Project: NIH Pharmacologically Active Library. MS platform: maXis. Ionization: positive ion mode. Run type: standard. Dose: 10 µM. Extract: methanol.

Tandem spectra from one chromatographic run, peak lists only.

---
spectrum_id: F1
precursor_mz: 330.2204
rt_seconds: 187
mz: [53.032,115.039,116.108,117.107,123.116,142.112,145.096,147.042,153.032,153.069,183.083,209.066,211.074,239.098,240.065,241.045,241.081,251.068,262.092,269.092,298.096,313.197]
abundance: [223,446,1000,322,702,246,308,223,265,460,256,237,232,246,251,270,308,237,246,360,341,256]

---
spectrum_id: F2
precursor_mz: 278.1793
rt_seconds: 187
mz: [61.088,68.034,87.049,99.042,102.090,110.098,116.105,123.114,128.104,129.068,130.076,140.147,145.051,159.064,167.072,170.964,180.948,185.938,194.908,198.935,202.105,217.120]
abundance: [241,303,269,338,586,262,365,248,241,255,297,338,559,255,303,262,241,352,228,269,1000,228]

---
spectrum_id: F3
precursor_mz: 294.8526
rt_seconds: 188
mz: [91.898,95.015,96.083,99.045,102.091,103.092,115.038,116.104,123.116,125.069,145.052,159.064,163.123,165.074,169.100,175.987,183.080,193.108,202.108,203.089,203.107,227.135]
abundance: [193,232,202,356,528,197,210,193,1000,193,601,313,210,232,219,249,202,210,408,193,532,348]

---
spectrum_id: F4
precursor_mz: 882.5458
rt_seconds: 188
mz: [102.083,110.119,133.991,166.157,184.162,187.052,202.103,216.119,242.131,285.184,286.183,298.200,308.128,310.207,367.228,385.272,385.307,390.847,499.299,643.081,728.652,751.517]
abundance: [615,590,718,564,705,461,654,846,538,1000,538,987,666,538,590,795,487,474,936,474,474,474]

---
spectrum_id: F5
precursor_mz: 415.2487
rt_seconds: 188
mz: [110.096,116.047,123.121,159.064,216.126,221.989,270.888,295.193,313.211,390.796]
abundance: [537,453,558,874,1000,242,558,379,337,368]

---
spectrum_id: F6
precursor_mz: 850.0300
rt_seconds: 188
mz: [166.157,224.106,241.136,284.185,285.184,307.978,364.867,385.799,394.954,428.913,471.972,511.272,540.805,543.966,567.373,648.711,655.823,663.219,689.718,717.023,794.697,808.001]
abundance: [276,276,268,374,602,512,276,252,390,301,276,260,276,342,276,268,350,447,309,268,268,1000]

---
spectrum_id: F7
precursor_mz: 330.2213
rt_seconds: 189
mz: [46.981,85.881,95.050,95.085,99.044,115.039,116.045,116.107,116.146,117.108,123.097,123.116,133.053,142.060,142.122,143.092,192.026,202.113,209.058,223.100,225.906,269.075]
abundance: [42,37,40,119,41,231,40,1000,42,131,52,255,40,58,102,47,44,43,39,46,40,40]

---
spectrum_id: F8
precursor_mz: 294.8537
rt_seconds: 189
mz: [94.065,95.085,99.045,102.092,115.036,116.041,123.117,123.143,125.121,140.147,144.062,145.050,156.143,159.065,160.067,170.081,191.954,193.143,202.108,203.108,216.126,250.151]
abundance: [98,161,116,665,106,125,439,104,180,106,98,510,116,224,108,127,102,184,1000,163,210,114]

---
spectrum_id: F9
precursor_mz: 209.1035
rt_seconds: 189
mz: [46.924,83.918,138.960,139.068,153.049,166.057,166.964,167.073,168.073,169.909,178.052,180.086,182.079,183.048,191.070,193.074,194.083,194.103,201.990,206.079,207.088,209.105]
abundance: [132,113,192,122,139,169,113,298,159,156,96,182,132,129,146,394,248,126,149,132,268,1000]

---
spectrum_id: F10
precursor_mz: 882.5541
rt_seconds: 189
mz: [102.088,110.090,123.120,128.106,184.110,184.169,202.106,216.120,245.152,298.200,368.270,385.252,386.276,386.844,416.203,447.718,477.679,569.836,586.365,630.714,668.447,882.558]
abundance: [419,352,733,457,343,476,362,1000,448,467,467,371,343,352,409,486,343,343,457,438,352,628]

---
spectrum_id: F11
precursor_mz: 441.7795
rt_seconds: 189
mz: [102.090,115.036,123.126,128.106,140.030,145.041,145.067,202.101,203.103,206.155,215.811,216.123,218.127,231.087,245.152,262.905,284.119,334.728,376.833,385.272,392.056,405.835]
abundance: [357,438,973,420,420,348,500,750,428,357,634,1000,393,393,357,384,411,455,473,411,357,366]

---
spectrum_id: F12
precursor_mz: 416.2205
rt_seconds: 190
mz: [79.982,93.068,99.046,102.091,103.092,115.042,119.101,123.119,124.121,134.979,145.049,152.032,159.064,160.070,176.094,184.100,202.105,209.138,216.124,225.015,228.128,413.347]
abundance: [100,108,502,251,94,221,94,338,98,117,191,98,1000,158,94,92,179,108,819,98,100,92]

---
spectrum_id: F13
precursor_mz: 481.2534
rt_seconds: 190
mz: [128.959,221.207,226.085,239.904,242.994,244.128,244.912,269.938,285.944,296.093,296.884,315.869,328.198,331.205,332.899,341.249,363.792,404.144,450.193,455.827,466.509,481.258]
abundance: [160,128,160,117,121,124,106,167,99,103,174,163,96,152,128,145,142,145,192,117,192,1000]

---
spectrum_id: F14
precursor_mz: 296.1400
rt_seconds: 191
mz: [48.918,95.087,96.082,99.042,102.092,115.059,123.114,134.016,143.092,156.105,159.066,162.080,176.076,180.087,193.834,202.108,216.124,220.116,239.091,246.135,252.932,256.895]
abundance: [412,427,375,368,912,463,1000,390,368,529,588,441,331,331,346,809,801,346,338,353,331,441]

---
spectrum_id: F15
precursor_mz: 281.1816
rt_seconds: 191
mz: [86.956,99.043,99.890,108.043,115.959,117.113,123.043,123.118,128.059,137.059,145.048,146.076,160.082,185.911,190.883,195.024,195.909,199.930,202.103,208.092,240.167,259.171]
abundance: [412,454,423,412,371,587,546,546,423,1000,876,495,423,392,577,392,454,577,897,464,464,433]

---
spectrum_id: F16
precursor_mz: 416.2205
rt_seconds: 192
mz: [53.064,61.029,69.977,98.971,99.043,101.021,115.040,123.115,145.048,146.052,159.065,161.071,165.865,181.010,184.086,184.135,202.105,203.109,216.125,217.120,239.079,317.165]
abundance: [141,159,109,95,107,220,120,329,596,220,292,104,127,143,102,111,1000,136,648,122,179,102]

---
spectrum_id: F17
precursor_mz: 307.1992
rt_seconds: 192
mz: [95.084,99.045,101.025,109.881,115.042,116.107,117.111,123.118,133.076,143.106,145.047,146.114,159.066,162.075,165.107,189.927,202.108,210.008,216.122,217.126,242.163,243.142]
abundance: [172,308,242,185,258,1000,152,530,179,185,563,338,507,176,195,152,331,179,450,235,162,189]

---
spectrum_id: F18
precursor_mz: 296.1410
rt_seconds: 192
mz: [96.083,97.091,102.092,115.046,123.114,126.053,128.061,142.117,145.047,156.100,157.089,184.037,193.144,199.064,200.065,200.998,204.103,218.039,235.067,244.137,253.101,296.140]
abundance: [358,463,521,366,463,390,350,439,691,528,358,382,374,1000,358,439,431,342,415,366,406,837]

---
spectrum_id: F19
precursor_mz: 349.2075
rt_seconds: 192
mz: [65.095,99.040,102.090,107.046,123.111,126.057,143.095,145.050,147.077,151.071,156.110,156.135,162.080,171.034,202.102,216.127,217.126,245.152,264.123,302.203,349.203,349.209]
abundance: [357,392,518,329,762,308,993,916,343,378,399,336,357,308,1000,665,392,608,322,364,531,308]

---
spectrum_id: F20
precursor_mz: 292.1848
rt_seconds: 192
mz: [99.040,102.091,103.055,123.116,124.116,126.046,140.015,140.143,143.097,145.074,158.121,159.066,160.079,184.129,192.089,202.108,216.125,216.950,228.123,229.115,245.152,246.157]
abundance: [500,1000,490,414,452,442,519,394,490,510,433,414,606,510,433,615,539,500,817,461,423,442]

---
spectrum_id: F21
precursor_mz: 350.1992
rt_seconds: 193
mz: [53.063,94.117,99.047,101.021,102.088,107.051,114.060,115.060,123.116,143.094,145.050,147.079,158.096,159.065,162.075,163.049,202.106,222.115,229.127,239.077,242.136,285.178]
abundance: [241,236,555,429,246,272,246,236,408,523,502,628,267,576,262,241,1000,476,241,246,257,267]

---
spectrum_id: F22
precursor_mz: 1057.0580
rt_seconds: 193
mz: [134.946,136.073,406.962,523.974,540.929,568.287,588.796,730.726,738.867,758.528,777.596,836.598,851.685,872.043,931.524,943.947,943.995,944.148,944.955,945.001,947.000,1015.079]
abundance: [495,350,369,340,281,320,340,320,311,437,262,262,359,272,252,806,1000,311,243,281,398,388]

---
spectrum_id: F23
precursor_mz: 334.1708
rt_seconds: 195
mz: [120.055,122.054,123.118,124.109,126.055,133.020,135.097,143.029,143.089,145.051,156.085,163.994,167.157,169.880,175.040,185.929,202.075,202.106,244.899,245.931,302.192,318.197]
abundance: [1000,421,355,439,542,365,411,327,421,664,411,458,411,318,505,346,346,365,514,327,411,505]

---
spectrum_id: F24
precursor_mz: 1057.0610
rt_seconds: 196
mz: [57.054,136.074,137.082,183.053,321.994,411.177,492.394,492.801,524.954,532.822,625.760,650.811,656.679,675.076,717.679,769.758,794.842,852.691,858.735,943.999,944.106,945.007]
abundance: [356,452,377,233,247,288,260,233,308,219,288,274,219,260,247,315,260,226,281,1000,226,274]

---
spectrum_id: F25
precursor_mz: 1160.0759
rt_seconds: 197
mz: [158.961,168.860,180.186,216.130,217.047,233.994,237.073,238.993,239.089,240.090,241.067,530.692,671.250,702.077,752.035,807.637,817.185,862.659,890.627,944.016,944.981,1109.677]
abundance: [153,246,241,325,197,256,163,207,1000,197,355,207,217,167,217,197,182,222,163,182,177,167]

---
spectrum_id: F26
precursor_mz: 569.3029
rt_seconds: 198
mz: [106.926,117.959,192.940,210.982,225.117,259.104,274.833,277.018,285.184,288.910,338.885,355.056,356.145,384.733,405.987,411.322,452.075,485.243,517.628,551.356,569.302]
abundance: [274,363,304,363,471,323,49,373,304,206,177,422,363,471,186,569,451,235,333,49,1000]

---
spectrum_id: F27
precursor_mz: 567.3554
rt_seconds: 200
mz: [120.109,123.121,145.038,166.161,167.162,202.100,203.072,210.118,227.147,245.148,271.163,284.185,310.340,325.144,398.133,408.289,424.341,481.655,485.272,486.283,511.303,567.363]
abundance: [371,490,322,482,252,301,294,294,280,608,587,518,259,364,266,364,308,350,839,308,287,1000]

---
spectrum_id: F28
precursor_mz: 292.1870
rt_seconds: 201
mz: [99.040,101.022,101.947,102.090,115.957,117.959,123.032,124.127,126.053,128.099,143.090,145.052,173.063,184.097,201.117,202.110,204.106,215.893,227.152,233.152,253.049,256.143]
abundance: [388,438,372,380,388,331,388,339,909,331,438,380,306,364,331,1000,364,347,397,347,331,322]

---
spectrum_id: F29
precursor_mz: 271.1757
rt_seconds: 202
mz: [64.895,105.096,123.115,145.046,157.089,172.116,184.110,185.120,186.128,194.061,196.107,197.099,197.117,198.127,198.935,199.135,212.142,226.162,226.738,227.104,255.111,271.178]
abundance: [142,142,149,337,149,255,461,401,174,170,259,163,241,748,199,302,145,252,152,149,156,1000]

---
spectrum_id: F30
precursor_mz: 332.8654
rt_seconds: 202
mz: [99.042,102.094,114.089,123.117,126.055,137.957,140.143,143.095,145.052,155.025,159.059,159.072,180.012,185.108,202.107,209.130,216.123,217.120,228.125,242.142,245.151,296.161]
abundance: [216,212,182,1000,186,169,237,822,525,182,174,373,169,220,729,216,275,186,195,216,313,195]

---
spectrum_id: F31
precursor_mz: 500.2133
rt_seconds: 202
mz: [81.010,108.084,117.068,123.119,131.087,159.111,163.081,175.079,177.090,202.109,216.126,297.093,309.135,310.150,327.152,328.159,329.162,369.156,427.168,437.172,455.160,485.291]
abundance: [214,160,428,160,391,201,163,173,282,292,265,167,197,259,1000,514,180,265,279,228,201,163]

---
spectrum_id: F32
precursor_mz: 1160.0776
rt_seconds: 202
mz: [60.019,88.051,140.905,147.995,211.094,217.255,239.087,240.086,241.062,241.108,244.131,412.967,499.304,501.789,658.900,669.425,756.666,772.709,882.082,937.878,944.987,1140.749]
abundance: [161,123,87,94,148,181,1000,155,77,116,106,200,90,110,94,119,94,87,90,119,94,129]

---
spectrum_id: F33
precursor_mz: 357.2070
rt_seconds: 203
mz: [99.049,101.025,115.040,115.059,123.116,126.060,135.041,143.091,145.049,159.063,160.064,173.076,202.106,216.089,216.117,217.127,228.116,263.021,286.197,324.215,325.209,342.235]
abundance: [296,197,272,180,524,197,167,905,721,762,299,211,735,170,1000,310,262,167,173,177,235,170]

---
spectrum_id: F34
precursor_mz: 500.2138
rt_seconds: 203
mz: [102.094,117.068,131.086,151.066,151.072,159.091,160.086,178.104,202.110,216.127,217.125,256.828,273.074,285.182,309.166,315.965,319.004,324.226,327.156,328.153,328.168,400.185]
abundance: [333,315,259,278,271,376,302,265,395,327,376,346,333,302,432,333,265,265,1000,333,556,271]

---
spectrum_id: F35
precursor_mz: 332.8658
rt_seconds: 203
mz: [99.044,102.093,115.065,123.061,123.116,123.963,124.043,143.091,143.141,144.062,145.049,159.061,164.915,187.058,197.137,202.107,203.098,203.120,245.142,260.037,298.203,312.152]
abundance: [138,145,186,157,421,145,164,314,157,120,403,120,116,132,192,1000,141,151,245,120,132,182]

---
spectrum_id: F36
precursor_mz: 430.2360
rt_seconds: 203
mz: [115.044,123.117,133.046,145.046,155.120,159.067,182.109,185.016,194.083,200.150,216.125,244.143,249.079,267.117,293.073,301.066,317.045,320.902,340.955,341.885,342.242,356.911]
abundance: [278,333,312,333,340,278,444,236,319,292,1000,264,431,257,243,264,292,271,333,299,299,319]

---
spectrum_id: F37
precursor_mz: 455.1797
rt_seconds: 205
mz: [100.077,114.111,123.039,123.115,136.077,143.118,166.165,187.982,190.996,224.130,237.120,239.088,240.082,241.074,242.095,295.891,298.199,317.080,341.234,344.175,360.308,383.863]
abundance: [428,411,420,420,384,259,295,384,464,348,322,1000,339,303,420,277,607,259,259,357,357,366]

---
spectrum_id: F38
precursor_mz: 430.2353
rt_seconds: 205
mz: [99.045,99.088,100.019,100.079,102.094,108.043,110.092,115.038,121.082,123.116,123.990,124.115,143.092,159.021,159.064,204.923,205.062,216.120,217.126,242.143,317.343,409.899]
abundance: [184,112,108,106,97,112,117,225,156,160,114,97,117,127,598,97,119,1000,225,162,108,108]

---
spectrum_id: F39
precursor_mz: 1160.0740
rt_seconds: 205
mz: [133.984,197.909,214.057,222.906,238.183,239.086,240.091,241.067,313.204,353.232,470.848,509.128,571.695,599.743,811.636,831.277,841.557,863.612,872.761,902.553,954.741,970.141]
abundance: [144,144,141,132,138,1000,124,170,95,118,95,98,149,101,103,126,98,149,98,101,103,126]

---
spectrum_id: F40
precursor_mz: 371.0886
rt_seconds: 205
mz: [112.111,129.047,145.048,162.030,181.053,186.922,199.064,204.097,210.101,211.120,227.945,228.950,229.942,242.967,243.016,244.962,245.031,268.981,290.900,296.148,299.073,341.223]
abundance: [490,414,442,385,336,289,423,481,365,327,606,298,375,952,433,1000,356,308,519,404,308,500]

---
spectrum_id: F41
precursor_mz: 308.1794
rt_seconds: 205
mz: [121.063,136.052,137.024,137.059,140.106,149.084,151.071,152.048,161.056,177.081,180.039,181.081,189.060,191.064,191.069,191.079,195.063,195.093,196.068,221.118,237.112,238.119]
abundance: [253,158,211,161,428,150,222,250,158,192,158,211,203,258,150,350,1000,325,211,156,958,167]

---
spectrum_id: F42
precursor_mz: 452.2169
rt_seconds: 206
mz: [98.084,100.075,115.038,123.120,128.094,140.843,143.117,143.139,145.065,166.156,170.153,229.154,239.084,298.165,298.203,298.234,299.214,350.872,355.004,363.807,396.843,406.308]
abundance: [420,255,229,408,338,268,1000,318,89,229,255,191,439,312,580,70,236,140,185,153,242,229]

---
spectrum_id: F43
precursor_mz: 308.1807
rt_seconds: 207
mz: [98.052,102.091,108.853,127.040,139.924,145.041,145.060,150.067,152.071,159.069,160.097,163.050,178.052,180.039,191.070,193.078,195.067,195.101,196.068,231.017,236.960,237.111]
abundance: [204,170,181,174,174,170,177,174,170,185,174,249,189,181,185,174,1000,181,177,181,204,524]

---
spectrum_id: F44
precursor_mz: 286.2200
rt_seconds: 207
mz: [91.055,93.068,98.985,100.114,123.109,124.112,142.089,143.077,145.048,158.933,161.126,168.069,184.102,197.145,202.113,207.157,213.150,214.923,215.148,228.916,253.205,271.199]
abundance: [459,495,422,1000,440,422,422,504,431,514,835,477,422,449,495,431,504,587,459,477,542,422]

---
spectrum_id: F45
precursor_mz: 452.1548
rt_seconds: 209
mz: [71.007,112.094,123.112,124.965,143.116,144.122,165.097,182.005,197.996,202.103,217.129,282.150,284.193,290.856,321.137,378.853,390.166]
abundance: [319,72,72,349,1000,325,217,157,229,247,169,187,259,187,307,169,108]

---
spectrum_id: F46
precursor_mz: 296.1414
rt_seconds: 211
mz: [96.082,97.008,98.092,98.983,99.040,105.033,110.096,113.968,130.085,145.051,147.028,152.061,155.055,176.055,191.083,201.086,202.115,204.092,211.063,217.050,237.074,248.928]
abundance: [1000,500,490,460,530,510,500,670,500,540,470,560,470,470,500,550,480,790,490,540,470,510]

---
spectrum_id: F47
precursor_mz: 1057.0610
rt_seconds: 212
mz: [107.083,136.073,140.060,158.953,166.995,301.208,607.822,612.744,659.493,668.684,790.175,821.721,838.725,844.725,892.559,919.911,938.549,943.992,944.266,944.997,966.951,1040.098]
abundance: [168,340,145,149,198,88,103,118,65,99,134,137,65,92,103,84,107,1000,76,340,183,156]

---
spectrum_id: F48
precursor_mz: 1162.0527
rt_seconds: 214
mz: [148.809,161.010,181.050,239.093,239.997,240.093,241.067,242.070,335.049,439.810,459.861,478.811,582.463,668.767,743.198,853.581,892.523,929.807,943.952,944.017,944.994,1046.876]
abundance: [400,355,519,607,296,348,1000,748,244,244,244,281,259,237,259,252,296,363,304,281,259,326]

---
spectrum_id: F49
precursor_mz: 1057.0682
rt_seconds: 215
mz: [136.073,192.956,422.024,537.832,653.139,662.635,706.155,711.809,717.396,732.271,738.771,742.638,786.626,788.637,795.684,812.917,871.268,943.985,944.972,945.042,955.448,1053.731]
abundance: [1000,536,273,300,354,354,264,400,282,236,345,427,245,282,573,264,318,873,282,427,264,282]

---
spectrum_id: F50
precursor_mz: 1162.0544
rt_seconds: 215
mz: [49.049,107.968,181.044,208.043,237.098,239.086,241.066,259.078,607.425,698.774,716.043,802.954,825.765,841.210,852.447,929.127,941.209,943.977,944.020,951.938,1036.615,1050.768]
abundance: [173,201,146,183,169,443,1000,210,128,110,123,123,169,155,265,164,160,146,146,100,132,100]

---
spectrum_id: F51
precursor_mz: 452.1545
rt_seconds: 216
mz: [100.089,113.107,114.043,122.957,141.098,143.117,144.121,185.013,188.014,198.991,217.070,224.839,246.988,273.890,282.043,284.851,322.033,323.223,339.219,342.051,363.071,368.866]
abundance: [201,192,162,162,205,1000,327,183,148,205,179,179,166,231,188,153,166,192,148,153,179,170]

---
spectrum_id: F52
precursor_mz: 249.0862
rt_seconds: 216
mz: [102.078,110.916,145.089,154.058,155.095,161.187,165.023,177.026,191.932,198.091,199.053,232.217,233.060,235.046,236.066,249.086]
abundance: [320,52,670,433,320,320,392,660,567,320,485,402,278,309,402,1000]

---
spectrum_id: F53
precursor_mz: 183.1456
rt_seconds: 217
mz: [69.412,70.175,71.119,97.956,98.984,116.045]
abundance: [389,175,317,182,1000,341]

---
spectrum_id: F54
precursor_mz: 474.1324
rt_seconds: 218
mz: [96.074,103.082,116.105,128.111,128.835,138.993,191.084,196.916,243.864,245.149,260.150,271.960,296.148,316.227,323.227,355.826,360.848,362.866,404.974,439.781]
abundance: [342,441,333,387,126,414,541,315,342,351,712,243,1000,126,333,469,261,441,216,297]

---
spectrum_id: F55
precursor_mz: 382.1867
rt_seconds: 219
mz: [107.054,119.085,128.072,128.097,147.085,150.043,151.145,156.140,163.032,175.033,175.057,191.067,192.139,193.136,203.067,240.071,247.195,269.080,297.104,298.119,313.190,382.190]
abundance: [272,364,286,235,512,226,235,249,383,516,286,295,336,212,424,300,212,318,1000,364,244,336]

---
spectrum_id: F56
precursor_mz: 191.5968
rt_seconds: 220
mz: [64.944,96.087,98.971,102.036,107.051,109.012,114.089,117.062,123.009,124.018,130.060,133.062,136.024,138.014,145.046,147.033,149.021,149.057,150.023,151.028,163.031,164.036]
abundance: [370,326,296,348,437,452,311,393,326,393,282,326,496,304,326,326,348,326,1000,385,911,385]

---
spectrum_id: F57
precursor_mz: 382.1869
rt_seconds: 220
mz: [110.100,112.970,129.111,132.044,143.094,147.079,151.025,174.033,175.033,188.941,189.045,191.066,192.070,192.147,202.109,240.056,249.739,256.076,297.099,299.118,316.230,336.190]
abundance: [419,419,409,419,505,914,419,430,785,505,398,731,430,398,484,452,559,419,1000,473,538,452]

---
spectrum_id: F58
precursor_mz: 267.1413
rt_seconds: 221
mz: [69.016,74.937,93.041,127.007,144.079,145.051,148.013,156.975,161.045,166.029,173.128,179.056,180.071,181.101,198.035,198.085,199.135,202.103,235.125,248.925,252.050,256.968]
abundance: [157,255,186,147,147,201,206,221,476,289,216,1000,240,196,157,191,132,230,142,211,211,191]

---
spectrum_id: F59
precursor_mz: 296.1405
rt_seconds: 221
mz: [91.053,94.067,96.082,117.066,144.084,155.088,165.070,178.075,185.041,190.073,191.080,197.041,199.059,200.063,203.089,207.113,211.057,212.064,219.124,220.131,224.064,225.069]
abundance: [373,266,1000,395,292,391,296,313,253,382,283,361,854,339,391,318,468,348,258,275,292,258]

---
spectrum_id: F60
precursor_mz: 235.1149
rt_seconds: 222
mz: [108.028,124.063,135.062,152.091,153.089,162.091,164.086,175.082,179.042,179.098,181.061,193.086,194.975,195.105,198.913,203.072,205.068,220.096]
abundance: [383,167,200,442,392,617,333,408,317,233,467,308,200,442,300,317,658,1000]

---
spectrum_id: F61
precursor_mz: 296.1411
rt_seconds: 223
mz: [94.061,95.062,96.080,97.010,111.025,114.084,115.055,117.070,128.061,129.069,135.032,141.071,146.098,165.069,178.075,191.087,192.093,199.061,203.085,204.094,205.096,225.073]
abundance: [312,211,570,222,240,315,645,233,348,462,341,326,208,1000,412,448,333,298,380,455,409,272]

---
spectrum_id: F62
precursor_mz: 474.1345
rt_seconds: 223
mz: [145.046,147.035,147.052,168.000,173.825,206.770,223.073,234.927,275.147,275.242,290.825,293.172,296.137,302.151,354.191,391.292,393.212,395.267,418.825,439.406,471.397,474.133]
abundance: [228,234,94,234,327,211,193,158,251,129,275,216,246,304,53,246,240,222,193,140,152,1000]

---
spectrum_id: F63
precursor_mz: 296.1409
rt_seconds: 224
mz: [94.063,96.080,128.065,129.072,137.043,141.071,154.078,155.084,165.068,166.042,166.078,167.084,178.080,179.088,191.086,198.044,199.057,205.100,208.108,219.113,241.077,296.143]
abundance: [294,1000,229,482,320,201,198,281,397,165,428,320,273,260,268,227,752,237,214,276,227,472]
